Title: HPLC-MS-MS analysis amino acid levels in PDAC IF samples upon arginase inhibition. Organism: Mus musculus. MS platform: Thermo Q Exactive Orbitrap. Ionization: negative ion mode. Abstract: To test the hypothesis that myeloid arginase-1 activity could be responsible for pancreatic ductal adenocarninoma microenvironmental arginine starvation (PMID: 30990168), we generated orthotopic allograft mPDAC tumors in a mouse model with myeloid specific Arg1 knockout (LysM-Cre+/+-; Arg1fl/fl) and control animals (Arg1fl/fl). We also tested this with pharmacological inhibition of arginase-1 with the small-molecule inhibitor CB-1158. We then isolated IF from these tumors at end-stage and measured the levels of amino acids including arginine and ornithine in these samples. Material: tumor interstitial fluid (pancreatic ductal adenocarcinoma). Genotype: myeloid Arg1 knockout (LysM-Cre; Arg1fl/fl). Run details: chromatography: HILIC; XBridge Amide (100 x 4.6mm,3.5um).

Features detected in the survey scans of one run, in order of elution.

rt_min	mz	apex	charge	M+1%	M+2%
10.44	181.0716	9.5e4	-	-	-
10.44	151.0617	8.7e4	-	-	-
10.44	215.0147	8.0e4	-	-	-
10.44	165.0224	7.6e4	-	-	-
10.44	113.0550	5.7e4	-	-	-
10.44	376.9638	5.4e4	-	-	-
10.44	246.9810	5.1e4	-	-	-
10.44	301.0515	5.1e4	-	-	-
10.44	417.0252	4.4e4	-	-	-
10.44	162.0770	4.3e4	-	-	-
10.44	138.9874	4.1e4	-	-	-
10.44	267.0906	4.0e4	-	-	-
10.44	163.0247	3.6e4	-	-	-
10.46	129.0194	4.6e5	-	-	-
10.46	196.9942	3.5e5	-	-	-
10.46	233.0303	1.1e5	-	-	-
10.46	207.0511	6.3e4	-	-	-
10.46	89.0149	5.8e4	-	-	-
10.46	180.0879	5.5e4	-	-	-
10.46	422.0605	5.3e4	-	-	-
10.46	362.0392	4.1e4	-	-	-
10.46	148.0614	3.9e4	-	-	-
10.46	201.0380	3.3e4	-	-	-
10.46	294.9603	2.1e4	-	-	-
10.49	154.0622	4.1e5	-	-	-
10.49	163.0735	3.8e5	-	-	-
10.49	146.9657	1.4e5	-	-	-
10.49	190.0357	1.3e5	-	-	-
10.49	174.0019	1.3e5	-	-	-
10.49	104.0352	1.2e5	-	-	-
10.49	89.0025	1.1e5	-	-	-
10.49	227.0593	1.0e5	-	-	-
10.49	175.0011	9.8e4	-	-	-
10.49	124.0075	8.6e4	-	-	-
10.49	145.0614	8.3e4	-	-	-
10.49	123.0613	7.4e4	-	-	-
10.49	89.0437	7.2e4	-	-	-
10.49	119.9469	7.0e4	-	-	-
10.49	146.9827	5.6e4	-	-	-
10.49	293.0284	5.6e4	-	-	-
10.49	120.0126	4.9e4	-	-	-
10.49	108.0424	4.4e4	-	-	-
10.49	131.0462	4.1e4	-	-	-
10.49	183.0065	3.6e4	-	-	-
10.49	112.9880	3.1e4	-	-	-
10.49	233.1544	2.8e4	-	-	-
10.49	121.9439	2.6e4	-	-	-
10.49	85.0047	2.0e4	-	-	-
10.51	135.0300	1.7e5	-	-	-
10.51	165.0405	1.1e5	-	-	-
10.51	175.0248	8.4e4	-	-	-
10.51	215.0327	7.0e4	-	-	-
10.51	241.0304	2.5e4	-	-	-
10.54	173.0043	2.8e5	-	-	-
10.54	99.0086	1.0e5	-	-	-
10.54	226.0123	6.6e4	-	-	-
10.54	114.9363	6.6e4	-	-	-
10.54	198.9903	5.9e4	-	-	-
10.54	197.9703	4.3e4	-	-	-
10.54	116.9346	3.8e4	-	-	-
10.54	272.0904	3.7e4	-	-	-
10.54	121.0315	3.4e4	-	-	-
10.54	253.0928	2.6e4	-	-	-
10.54	149.0608	2.4e4	-	-	-
10.56	78.9593	4.6e5	-	-	-
10.56	173.0092	2.7e5	-	-	-
10.56	71.0139	1.8e5	-	-	-
10.56	160.9114	1.8e5	-	-	-
10.56	174.9538	9.7e4	-	-	-
10.56	132.9530	9.1e4	-	-	-
10.56	340.0571	8.7e4	-	-	-
10.56	323.0780	6.3e4	-	-	-
10.56	169.8776	6.0e4	-	-	-
10.56	137.0246	4.7e4	-	-	-
10.56	168.9975	3.1e4	-	-	-
10.56	229.0119	3.0e4	-	-	-
10.56	158.9392	2.4e4	-	-	-
10.59	167.8776	7.2e4	-	-	-
10.61	125.9002	3.9e4	-	-	-
10.61	141.1321	2.7e4	-	-	-
10.61	89.0370	2.4e4	-	-	-
10.61	89.0827	2.0e4	-	-	-
10.64	122.9853	7.5e4	-	-	-
10.64	158.9953	3.5e4	-	-	-
10.64	119.0305	2.9e4	-	-	-
10.64	119.0387	2.5e4	-	-	-
10.64	285.2707	2.3e4	-	-	-
10.64	405.0813	2.1e4	-	-	-
10.66	101.0243	6.2e5	-	-	-
10.66	98.9718	4.2e5	-	-	-
10.66	142.9986	2.2e5	-	-	-
10.66	158.9118	2.0e5	-	-	-
10.66	237.9887	1.3e5	-	-	-
10.66	194.9465	9.8e4	-	-	-
10.66	228.0642	9.6e4	-	-	-
10.66	60.0181	6.8e4	-	-	-
10.66	88.9361	6.5e4	-	-	-
10.66	89.1997	5.5e4	-	-	-
10.66	89.0151	4.9e4	-	-	-
10.66	124.9994	4.6e4	-	-	-
10.66	151.0263	2.6e4	-	-	-
10.66	209.9892	2.5e4	-	-	-
10.66	171.8743	2.2e4	-	-	-
10.68	88.8504	3.3e4	-	-	-
10.68	425.1465	3.3e4	-	-	-
10.73	125.9001	5.4e4	-	-	-
10.73	127.9990	3.7e4	-	-	-
10.73	217.9891	2.7e4	-	-	-
10.73	165.0669	1.9e4	-	-	-
10.76	220.0325	4.4e4	-	-	-
10.78	109.0043	2.0e4	-	-	-
10.81	135.0298	1.0e5	-	-	-
10.81	198.9085	6.3e4	-	-	-
10.81	88.9955	2.8e4	-	-	-
10.81	141.0771	2.4e4	-	-	-
10.81	178.8412	2.2e4	-	-	-
10.81	75.0219	2.1e4	-	-	-
10.81	136.8630	2.0e4	-	-	-
10.83	91.0506	2.5e4	-	-	-
10.83	130.0921	2.4e4	-	-	-
10.83	156.0304	1.9e4	-	-	-
10.86	122.0248	5.2e4	-	-	-
10.86	356.1039	3.9e4	-	-	-
10.88	280.0356	7.0e4	-	-	-
10.88	125.9001	4.5e4	-	-	-
10.88	88.9947	3.6e4	-	-	-
10.88	332.0591	3.1e4	-	-	-
10.88	89.0551	3.0e4	-	-	-
10.88	188.0201	2.9e4	-	-	-
10.88	241.2173	1.9e4	-	-	-
10.91	142.9986	2.5e5	-	-	-
10.91	141.0115	1.6e5	-	-	-
10.91	137.0242	2.1e4	-	-	-
10.96	208.9858	3.4e5	-	-	-
10.96	218.0354	1.1e5	-	-	-
10.98	89.0017	9.5e4	-	-	-
10.98	105.0457	6.4e4	-	-	-
10.98	89.0153	5.8e4	-	-	-
10.98	140.9981	3.6e4	-	-	-
10.98	89.0542	3.5e4	-	-	-
10.98	132.9545	2.9e4	-	-	-
10.98	222.0983	2.3e4	-	-	-
11.01	142.9986	2.6e5	-	-	-
11.01	130.0925	2.3e4	-	-	-
11.03	125.9002	4.1e4	-	-	-
11.06	210.9829	1.1e5	-	-	-
11.06	133.0094	4.3e4	-	-	-
11.06	60.0195	2.9e4	-	-	-
11.08	122.0248	4.0e4	-	-	-
11.08	136.1014	3.0e4	-	-	-
11.11	89.0436	5.3e4	-	-	-
11.11	66.0178	3.2e4	-	-	-
11.14	142.9986	2.6e5	-	-	-
11.14	130.0824	2.0e4	-	-	-
11.19	98.9718	5.8e5	-	-	-
11.19	226.9964	5.6e5	1	7	-
11.19	78.9593	2.3e5	-	-	-
11.19	145.0143	9.4e4	-	-	-
11.19	323.0288	2.4e4	-	-	-
11.21	88.8506	3.1e4	-	-	-
11.21	236.0048	2.9e4	-	-	-
11.24	136.8916	6.6e4	-	-	-
11.24	89.0147	5.6e4	-	-	-
11.24	85.9999	3.2e4	-	-	-
11.24	130.0921	2.3e4	-	-	-
11.26	125.9001	4.0e4	-	-	-
11.29	133.0195	5.1e4	-	-	-
11.29	140.9728	3.5e4	-	-	-
11.29	119.0394	2.4e4	-	-	-
11.31	111.0200	5.9e5	-	-	-
11.31	115.0037	3.8e5	-	-	-
11.31	228.9934	1.7e5	1	8	-
11.31	346.0559	4.5e4	-	-	-
11.31	314.9802	3.8e4	-	-	-
11.31	60.0198	3.3e4	-	-	-
11.31	130.0923	2.3e4	-	-	-
11.31	140.0355	2.0e4	-	-	-
11.34	254.0153	4.1e4	-	-	-
11.34	223.9967	3.8e4	-	-	-
11.34	168.9908	2.7e4	-	-	-
11.34	202.9874	2.2e4	-	-	-
11.36	134.8947	2.1e5	-	-	-
11.36	158.9931	1.9e5	-	-	-
11.36	176.9493	1.7e5	-	-	-
11.36	178.9450	1.6e5	-	-	-
11.36	89.0150	5.5e4	-	-	-
11.36	236.9160	4.7e4	-	-	-
11.36	238.9116	4.5e4	-	-	-
11.36	176.8434	4.5e4	-	-	-
11.36	99.9714	4.4e4	-	-	-
11.36	212.9261	3.5e4	-	-	-
11.36	156.9855	3.0e4	-	-	-
11.36	214.9221	2.7e4	-	-	-
11.36	180.8403	2.6e4	-	-	-
11.36	140.9977	2.3e4	-	-	-
11.36	254.9739	2.1e4	-	-	-
11.36	330.9559	2.1e4	-	-	-
11.36	180.9410	2.0e4	-	-	-
11.36	179.9446	2.0e4	-	-	-
11.39	96.9760	2.3e5	-	-	-
